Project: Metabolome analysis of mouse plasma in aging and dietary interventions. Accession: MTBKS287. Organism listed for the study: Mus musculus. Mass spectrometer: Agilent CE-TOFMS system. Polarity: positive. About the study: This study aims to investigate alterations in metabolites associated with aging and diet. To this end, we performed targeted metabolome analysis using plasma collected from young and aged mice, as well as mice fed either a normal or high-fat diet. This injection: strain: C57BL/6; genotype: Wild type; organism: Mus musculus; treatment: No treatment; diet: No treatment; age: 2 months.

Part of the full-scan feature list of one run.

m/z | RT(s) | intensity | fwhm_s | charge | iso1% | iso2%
67.356 | 1809 | 2.5e3 | 4 | - | - | -
219.054 | 1809 | 4.9e3 | 499 | - | - | -
162.990 | 1809 | 4.1e3 | 12 | - | - | -
385.298 | 1809 | 2.5e3 | 19 | - | - | -
65.865 | 1811 | 1.0e4 | 5 | - | - | -
107.069 | 1811 | 3.4e3 | 9 | - | - | -
66.276 | 1813 | 7.7e3 | 5 | - | - | -
68.022 | 1815 | 4.0e3 | 7 | - | - | -
135.024 | 1815 | 3.3e3 | 6 | - | - | -
64.960 | 1815 | 2.7e3 | 5 | - | - | -
66.479 | 1816 | 5.2e3 | 9 | - | - | -
67.252 | 1816 | 2.7e3 | 3 | - | - | -
251.073 | 1816 | 2.4e3 | 7 | - | - | -
385.291 | 1817 | 2.8e3 | 57 | - | - | -
84.959 | 1817 | 2.5e3 | 7 | - | - | -
165.008 | 1819 | 3.1e3 | 52 | - | - | -
116.996 | 1819 | 4.5e3 | 5 | - | - | -
182.033 | 1820 | 3.0e3 | 16 | - | - | -
68.023 | 1821 | 4.2e3 | 4 | - | - | -
83.149 | 1821 | 2.6e3 | 55 | - | - | -
87.081 | 1822 | 2.5e3 | 29 | - | - | -
64.980 | 1823 | 2.8e3 | 5 | - | - | -
66.917 | 1823 | 3.4e3 | 8 | - | - | -
165.015 | 1824 | 3.0e3 | 9 | - | - | -
66.254 | 1825 | 8.0e3 | 4 | - | - | -
97.172 | 1825 | 5.1e3 | 171 | - | - | -
97.203 | 1825 | 3.2e3 | 7 | - | - | -
182.038 | 1825 | 2.6e3 | 13 | - | - | -
355.281 | 1826 | 6.3e3 | 369 | - | - | -
66.592 | 1826 | 4.6e3 | 5 | - | - | -
297.245 | 1827 | 2.6e3 | 11 | - | - | -
66.160 | 1827 | 1.3e4 | 7 | - | - | -
66.024 | 1829 | 8.4e3 | 6 | - | - | -
67.342 | 1829 | 2.6e3 | 10 | - | - | -
66.371 | 1829 | 6.0e3 | 6 | - | - | -
67.408 | 1830 | 2.3e3 | 4 | - | - | -
66.945 | 1831 | 3.1e3 | 5 | - | - | -
66.380 | 1833 | 6.4e3 | 9 | - | - | -
67.162 | 1833 | 3.5e3 | 7 | - | - | -
66.573 | 1833 | 4.8e3 | 5 | - | - | -
487.358 | 1833 | 3.1e3 | 88 | - | - | -
107.072 | 1835 | 3.5e3 | 23 | - | - | -
97.212 | 1835 | 2.7e3 | 5 | - | - | -
66.907 | 1836 | 3.2e3 | 3 | - | - | -
162.995 | 1837 | 4.1e3 | 32 | - | - | -
116.996 | 1838 | 5.6e3 | 9 | - | - | -
65.977 | 1839 | 8.6e3 | 5 | - | - | -
66.596 | 1839 | 4.7e3 | 5 | - | - | -
68.023 | 1841 | 3.9e3 | 23 | - | - | -
267.228 | 1842 | 2.2e3 | 5 | - | - | -
64.018 | 1843 | 2.6e3 | 33 | - | - | -
66.253 | 1843 | 7.5e3 | 7 | - | - | -
66.160 | 1845 | 1.3e4 | 7 | - | - | -
107.069 | 1846 | 3.7e3 | 11 | - | - | -
201.117 | 1846 | 2.4e3 | 7 | - | - | -
162.991 | 1847 | 4.0e3 | 9 | - | - | -
67.200 | 1847 | 3.1e3 | 3 | - | - | -
117.009 | 1847 | 2.9e3 | 11 | - | - | -
67.002 | 1848 | 2.9e3 | 4 | - | - | -
165.008 | 1849 | 2.8e3 | 22 | - | - | -
267.228 | 1849 | 2.2e3 | 21 | - | - | -
66.181 | 1849 | 1.3e4 | 4 | - | - | -
182.033 | 1849 | 2.7e3 | 4 | - | - | -
67.337 | 1849 | 2.5e3 | 9 | - | - | -
51.106 | 1850 | 2.3e3 | 108 | - | - | -
66.606 | 1851 | 4.3e3 | 6 | - | - | -
182.038 | 1853 | 3.1e3 | 7 | - | - | -
107.072 | 1854 | 3.4e3 | 4 | - | - | -
116.986 | 1855 | 4.7e3 | 18 | - | - | -
68.018 | 1855 | 3.8e3 | 13 | - | - | -
93.053 | 1855 | 3.6e3 | 13 | - | - | -
66.908 | 1856 | 3.4e3 | 6 | - | - | -
65.991 | 1857 | 8.7e3 | 3 | - | - | -
67.290 | 1857 | 2.6e3 | 5 | - | - | -
66.230 | 1858 | 9.2e3 | 5 | - | - | -
151.094 | 1858 | 4.8e3 | 21 | - | - | -
64.017 | 1858 | 2.7e3 | 7 | - | - | -
67.361 | 1859 | 2.5e3 | 6 | - | - | -
161.059 | 1860 | 4.9e3 | 231 | - | - | -
137.040 | 1861 | 4.4e3 | 20 | - | - | -
153.036 | 1861 | 8.3e3 | 239 | - | - | -
66.418 | 1861 | 5.7e3 | 4 | - | - | -
64.020 | 1863 | 2.3e3 | 7 | - | - | -
66.662 | 1863 | 4.1e3 | 7 | - | - | -
67.446 | 1863 | 2.3e3 | 5 | - | - | -
66.160 | 1864 | 1.2e4 | 6 | - | - | -
66.644 | 1864 | 4.4e3 | 4 | - | - | -
67.021 | 1864 | 3.3e3 | 4 | - | - | -
182.038 | 1864 | 2.7e3 | 9 | - | - | -
116.986 | 1865 | 4.8e3 | 5 | - | - | -
67.474 | 1865 | 2.3e3 | 7 | - | - | -
67.238 | 1866 | 2.8e3 | 12 | - | - | -
297.239 | 1867 | 2.9e3 | 17 | - | - | -
165.015 | 1869 | 2.9e3 | 7 | - | - | -
116.996 | 1869 | 4.9e3 | 5 | - | - | -
66.540 | 1871 | 4.8e3 | 5 | - | - | -
66.181 | 1873 | 1.2e4 | 10 | - | - | -
182.033 | 1873 | 3.4e3 | 29 | - | - | -
125.039 | 1873 | 2.7e3 | 107 | - | - | -
97.202 | 1873 | 2.3e3 | 9 | - | - | -
